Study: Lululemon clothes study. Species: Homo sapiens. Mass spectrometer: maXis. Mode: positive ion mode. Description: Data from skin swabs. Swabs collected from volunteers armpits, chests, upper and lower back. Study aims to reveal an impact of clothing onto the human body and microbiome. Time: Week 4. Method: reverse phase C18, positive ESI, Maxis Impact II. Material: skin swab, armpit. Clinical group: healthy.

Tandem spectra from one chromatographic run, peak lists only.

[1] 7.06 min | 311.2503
strong (>30%): 153.1228 271.0458 117.0904 246.8540 161.9631 309.1320 293.2737 155.1750 252.9013 102.9640

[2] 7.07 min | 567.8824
strong (>30%): 177.1119 210.1107 139.1540 166.0846 376.1976 283.1752 462.2716 478.1976 277.1519 118.0903

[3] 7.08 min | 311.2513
strong (>30%): 268.2596 221.8724 309.1411 121.1000 201.0200 297.6828 309.0943 303.2647

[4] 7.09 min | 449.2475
strong (>30%): 369.2972 370.2985
medium (5-30%): 255.1453 208.2616 413.7400 291.0916 167.0355 415.1794 192.0697 253.1642

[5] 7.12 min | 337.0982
strong (>30%): 337.0999
medium (5-30%): 158.9987 335.2487 121.1043 238.8811

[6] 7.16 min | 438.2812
strong (>30%): 438.2870
medium (5-30%): 89.0594 427.3038 90.0627 133.0854 329.1846 393.2194 428.3021 163.1490 174.8596

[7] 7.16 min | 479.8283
strong (>30%): 333.1909 133.0845 455.7655 219.1285 177.1097 469.3381 469.8776 89.0658 271.1937 431.2747

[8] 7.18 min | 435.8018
strong (>30%): 133.0866 427.7983 89.0555 177.1131 232.1366 393.2195 239.1530 221.0635 221.1425 286.2108

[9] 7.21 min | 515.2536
strong (>30%): 435.3651 436.3661 397.2703 239.1486 133.0880 508.9530 513.3436
medium (5-30%): 211.2356 488.2936 241.2577

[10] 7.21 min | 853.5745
strong (>30%): 515.2607 149.0913 622.3511 808.0124 563.2867 767.4796 378.9032 740.9897 771.4868 403.2026

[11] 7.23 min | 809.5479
strong (>30%): 806.6132 723.9621 807.5396 345.2544 723.4557 341.1702 765.6127 721.4957 389.2534 277.0997

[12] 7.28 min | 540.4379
strong (>30%): 523.4204 540.4458 524.4223
medium (5-30%): 327.2004 133.0849 457.3491 177.1100 458.3580 89.0604 329.3042
